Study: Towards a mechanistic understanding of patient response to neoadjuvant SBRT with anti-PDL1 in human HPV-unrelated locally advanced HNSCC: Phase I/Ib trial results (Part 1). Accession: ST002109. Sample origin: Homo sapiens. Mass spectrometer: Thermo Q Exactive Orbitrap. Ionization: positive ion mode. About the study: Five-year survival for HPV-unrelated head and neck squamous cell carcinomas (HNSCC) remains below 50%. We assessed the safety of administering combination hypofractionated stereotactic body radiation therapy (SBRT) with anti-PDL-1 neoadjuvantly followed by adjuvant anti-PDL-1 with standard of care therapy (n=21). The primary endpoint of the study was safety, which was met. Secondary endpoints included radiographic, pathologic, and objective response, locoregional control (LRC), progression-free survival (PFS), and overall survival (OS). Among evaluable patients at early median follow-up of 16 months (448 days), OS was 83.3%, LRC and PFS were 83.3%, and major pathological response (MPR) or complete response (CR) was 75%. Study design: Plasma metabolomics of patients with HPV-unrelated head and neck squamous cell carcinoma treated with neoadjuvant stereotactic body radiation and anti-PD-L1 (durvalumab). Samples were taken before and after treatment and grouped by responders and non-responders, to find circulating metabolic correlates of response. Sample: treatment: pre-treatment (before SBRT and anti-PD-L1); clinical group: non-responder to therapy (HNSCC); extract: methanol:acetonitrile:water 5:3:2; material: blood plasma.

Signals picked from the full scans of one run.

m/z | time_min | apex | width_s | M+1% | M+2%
270.964 | 0.56 | 2.7e5 | 2 | - | -
184.030 | 0.56 | 2.6e5 | 2 | - | -
159.024 | 0.56 | 2.5e5 | 2 | - | -
286.026 | 0.56 | 2.3e5 | 2 | - | -
143.011 | 0.56 | 2.3e5 | 3 | - | -
169.529 | 0.56 | 2.3e5 | 2 | - | -
140.011 | 0.56 | 2.2e5 | 2 | - | -
89.546 | 0.56 | 2.2e5 | 2 | - | -
268.015 | 0.56 | 2.1e5 | 2 | - | -
80.035 | 0.56 | 1.8e5 | 2 | - | -
65.012 | 0.56 | 1.8e5 | 2 | - | -
95.543 | 0.56 | 1.6e5 | 2 | - | -
159.014 | 0.56 | 1.4e5 | 2 | - | -
325.019 | 0.56 | 1.3e5 | 2 | - | -
161.029 | 0.56 | 1.1e5 | 2 | - | -
127.003 | 0.56 | 1.0e5 | 2 | - | -
272.961 | 0.56 | 9.9e4 | 2 | - | -
156.984 | 0.56 | 3.5e5 | 3 | - | -
101.053 | 0.56 | 3.3e5 | 3 | - | -
170.041 | 0.56 | 2.9e5 | 3 | - | -
97.534 | 0.56 | 2.7e5 | 3 | - | -
106.029 | 0.56 | 2.4e5 | 3 | - | -
161.014 | 0.56 | 1.8e5 | 2 | - | -
85.516 | 0.56 | 1.7e5 | 2 | - | -
193.028 | 0.56 | 1.5e5 | 2 | - | -
182.963 | 0.56 | 1.3e5 | 2 | - | -
99.045 | 0.56 | 1.3e5 | 3 | - | -
218.984 | 0.57 | 3.6e5 | 2 | - | -
96.535 | 0.57 | 3.1e5 | 2 | - | -
213.018 | 0.57 | 3.1e5 | 3 | - | -
180.044 | 0.57 | 2.7e5 | 3 | - | -
107.031 | 0.57 | 2.7e5 | 3 | - | -
283.993 | 0.57 | 2.7e5 | 3 | - | -
106.964 | 0.57 | 2.6e5 | 2 | - | -
170.046 | 0.57 | 2.5e5 | 2 | - | -
138.511 | 0.57 | 2.5e5 | 2 | - | -
197.041 | 0.57 | 2.4e5 | 3 | - | -
80.989 | 0.57 | 2.3e5 | 3 | - | -
66.020 | 0.57 | 2.1e5 | 1 | - | -
81.018 | 0.57 | 1.8e5 | 3 | - | -
134.013 | 0.57 | 1.8e5 | 4 | - | -
106.004 | 0.57 | 1.6e5 | 2 | - | -
107.001 | 0.57 | 1.5e5 | 2 | - | -
139.527 | 0.57 | 1.3e5 | 2 | - | -
88.529 | 0.57 | 1.0e5 | 2 | - | -
362.886 | 0.57 | 3.6e5 | 3 | - | -
168.513 | 0.57 | 3.5e5 | 3 | - | -
168.010 | 0.57 | 3.3e5 | 3 | - | -
115.087 | 0.57 | 3.3e5 | 3 | - | -
346.908 | 0.57 | 3.2e5 | 1 | - | -
147.999 | 0.57 | 3.1e5 | 2 | - | -
212.978 | 0.57 | 2.9e5 | 2 | - | -
328.898 | 0.57 | 2.9e5 | 1 | - | -
148.976 | 0.57 | 2.8e5 | 2 | - | -
258.944 | 0.57 | 2.5e5 | 3 | - | -
276.954 | 0.57 | 2.4e5 | 3 | - | -
124.544 | 0.57 | 2.3e5 | 3 | - | -
238.000 | 0.57 | 2.2e5 | 1 | - | -
80.017 | 0.57 | 2.2e5 | 2 | - | -
231.065 | 0.57 | 2.1e5 | 1 | - | -
103.532 | 0.57 | 2.0e5 | 3 | - | -
410.950 | 0.57 | 2.0e5 | 1 | - | -
263.926 | 0.57 | 2.0e5 | 2 | - | -
88.526 | 0.57 | 1.9e5 | 4 | - | -
92.025 | 0.57 | 1.9e5 | 1 | - | -
106.992 | 0.57 | 1.9e5 | 3 | - | -
130.965 | 0.57 | 1.8e5 | 3 | - | -
126.983 | 0.57 | 1.7e5 | 3 | - | -
353.947 | 0.57 | 1.7e5 | 2 | - | -
233.492 | 0.57 | 1.7e5 | 2 | - | -
91.529 | 0.57 | 1.6e5 | 3 | - | -
268.961 | 0.57 | 1.6e5 | 4 | - | -
88.953 | 0.57 | 1.5e5 | 2 | - | -
291.976 | 0.57 | 1.3e5 | 1 | - | -
190.002 | 0.57 | 1.2e5 | 3 | - | -
426.929 | 0.57 | 1.1e5 | 2 | - | -
175.003 | 0.57 | 1.1e5 | 2 | - | -
79.516 | 0.57 | 1.1e5 | 3 | - | -
371.922 | 0.57 | 1.1e5 | 2 | - | -
88.521 | 0.57 | 1.1e5 | 3 | - | -
442.878 | 0.57 | 1.1e5 | 2 | - | -
284.938 | 0.58 | 3.1e5 | 2 | - | -
101.528 | 0.58 | 3.0e5 | 4 | - | -
396.885 | 0.58 | 2.6e5 | 1 | - | -
177.996 | 0.58 | 1.8e5 | 2 | - | -
336.912 | 0.58 | 1.4e5 | 1 | - | -
118.984 | 0.58 | 1.2e5 | 4 | - | -
810.826 | 0.59 | 3.0e5 | 1 | - | -
332.948 | 0.59 | 2.9e5 | 2 | - | -
742.839 | 0.59 | 2.7e5 | 1 | - | -
300.915 | 0.59 | 2.3e5 | 2 | - | -
318.937 | 0.59 | 2.0e5 | 2 | - | -
736.821 | 0.59 | 1.5e5 | 1 | - | -
674.851 | 0.59 | 3.6e5 | 1 | - | -
304.895 | 0.59 | 3.0e5 | 2 | - | -
826.803 | 0.59 | 2.9e5 | 1 | - | -
292.914 | 0.59 | 2.6e5 | 2 | - | -
261.961 | 0.59 | 2.5e5 | 2 | - | -
866.813 | 0.59 | 2.1e5 | 1 | - | -
130.492 | 0.59 | 2.0e5 | 3 | - | -
855.813 | 0.59 | 1.6e5 | 2 | - | -
878.813 | 0.59 | 1.2e5 | 1 | - | -
787.828 | 0.59 | 1.1e5 | 2 | - | -
869.821 | 0.60 | 3.7e5 | 2 | - | -
241.104 | 0.60 | 3.6e5 | 5 | - | -
633.149 | 0.60 | 2.8e5 | 5 | 56 | -
816.843 | 0.60 | 2.8e5 | 2 | - | -
884.830 | 0.60 | 2.4e5 | 2 | - | -
730.839 | 0.60 | 2.1e5 | 1 | - | -
440.870 | 0.60 | 1.9e5 | 2 | - | -
725.858 | 0.60 | 1.8e5 | 2 | - | -
802.336 | 0.60 | 1.7e5 | 1 | - | -
756.844 | 0.60 | 1.7e5 | 1 | - | -
759.852 | 0.60 | 1.6e5 | 1 | - | -
861.834 | 0.60 | 1.6e5 | 2 | - | -
508.858 | 0.60 | 1.6e5 | 1 | - | -
734.350 | 0.60 | 1.5e5 | 2 | 91 | -
151.005 | 0.60 | 1.4e5 | 2 | - | -
707.841 | 0.60 | 1.3e5 | 1 | - | -
372.883 | 0.60 | 1.2e5 | 1 | - | -
649.123 | 0.60 | 1.2e5 | 3 | - | -
644.832 | 0.60 | 1.0e5 | 1 | - | -
313.035 | 0.60 | 3.2e5 | 3 | - | -
971.803 | 0.60 | 2.8e5 | 2 | - | -
937.810 | 0.60 | 2.8e5 | 2 | - | -
406.952 | 0.60 | 2.2e5 | 3 | - | -
531.013 | 0.60 | 2.0e5 | 2 | - | -
793.845 | 0.60 | 1.8e5 | 1 | - | -
775.828 | 0.60 | 1.7e5 | 2 | - | -
691.865 | 0.60 | 1.6e5 | 1 | - | -
836.330 | 0.60 | 1.6e5 | 2 | - | -
843.816 | 0.60 | 1.5e5 | 1 | - | -
809.822 | 0.60 | 1.5e5 | 1 | - | -
870.323 | 0.60 | 1.3e5 | 2 | - | -
673.847 | 0.60 | 1.2e5 | 1 | - | -
929.820 | 0.60 | 1.2e5 | 1 | - | -
599.000 | 0.60 | 1.2e5 | 2 | - | -
700.356 | 0.60 | 1.1e5 | 1 | - | -
814.876 | 0.60 | 9.3e4 | 2 | - | -
463.026 | 0.61 | 1.7e5 | 2 | - | -
395.038 | 0.61 | 1.7e5 | 2 | - | -
711.352 | 0.61 | 1.2e5 | 1 | - | -
666.987 | 0.61 | 1.0e5 | 1 | - | -
948.805 | 0.61 | 3.3e5 | 2 | - | -
635.377 | 0.61 | 3.1e5 | 2 | - | -
941.320 | 0.61 | 2.8e5 | 2 | - | -
110.072 | 0.61 | 2.5e5 | 4 | - | -
336.015 | 0.61 | 2.3e5 | 2 | - | -
259.064 | 0.61 | 2.0e5 | 3 | - | -
199.990 | 0.61 | 1.9e5 | 2 | - | -
183.110 | 0.61 | 1.9e5 | 2 | - | -
745.345 | 0.61 | 1.8e5 | 1 | 69 | -
779.339 | 0.61 | 1.7e5 | 1 | - | -
601.383 | 0.61 | 1.5e5 | 1 | - | -
245.048 | 0.61 | 1.4e5 | 2 | - | -
677.357 | 0.61 | 1.3e5 | 1 | - | -
82.027 | 0.61 | 1.2e5 | 2 | - | -
471.990 | 0.61 | 1.1e5 | 2 | - | -
734.974 | 0.61 | 8.7e4 | 2 | - | -
788.827 | 0.61 | 8.2e4 | 2 | - | -
922.799 | 0.62 | 3.7e5 | 2 | - | -
301.141 | 0.62 | 3.5e5 | 4 | - | -
170.092 | 0.62 | 3.4e5 | 3 | - | -
411.093 | 0.62 | 3.1e5 | 4 | - | -
309.130 | 0.62 | 3.1e5 | 4 | - | -
337.074 | 0.62 | 3.1e5 | 4 | - | -
474.940 | 0.62 | 2.9e5 | 3 | - | -
258.899 | 0.62 | 2.8e5 | 2 | - | -
608.868 | 0.62 | 2.6e5 | 1 | - | -
575.105 | 0.62 | 2.2e5 | 3 | 60 | -
542.927 | 0.62 | 2.1e5 | 2 | - | -
561.128 | 0.62 | 1.7e5 | 4 | - | -
847.325 | 0.62 | 1.6e5 | 1 | - | -
635.147 | 0.62 | 1.5e5 | 3 | - | -
192.074 | 0.62 | 1.5e5 | 1 | - | -
969.796 | 0.62 | 1.5e5 | 1 | - | -
122.925 | 0.62 | 1.4e5 | 2 | - | -
108.949 | 0.62 | 1.4e5 | 1 | - | -
813.331 | 0.62 | 1.4e5 | 1 | - | -
610.914 | 0.62 | 1.3e5 | 3 | - | -
380.897 | 0.62 | 1.3e5 | 2 | - | -
381.023 | 0.62 | 1.3e5 | 2 | - | -
404.003 | 0.62 | 1.2e5 | 1 | - | -
652.972 | 0.62 | 1.2e5 | 1 | - | -
195.099 | 0.62 | 1.1e5 | 4 | - | -
678.900 | 0.62 | 1.1e5 | 2 | - | -
501.086 | 0.62 | 1.1e5 | 2 | - | -
188.176 | 0.62 | 1.1e5 | 2 | - | -
187.013 | 0.62 | 1.0e5 | 3 | - | -
101.004 | 0.62 | 9.3e4 | 2 | - | -
598.964 | 0.62 | 3.7e5 | 1 | - | -
901.810 | 0.62 | 3.5e5 | 1 | - | -
762.818 | 0.62 | 3.3e5 | 1 | - | -
833.822 | 0.62 | 3.2e5 | 1 | 49 | -
185.042 | 0.62 | 3.0e5 | 4 | - | -
629.861 | 0.62 | 2.4e5 | 3 | 43 | -
459.939 | 0.62 | 2.2e5 | 1 | - | -
609.930 | 0.62 | 1.9e5 | 1 | - | -
391.952 | 0.62 | 1.4e5 | 1 | - | -
312.999 | 0.62 | 1.4e5 | 1 | - | -
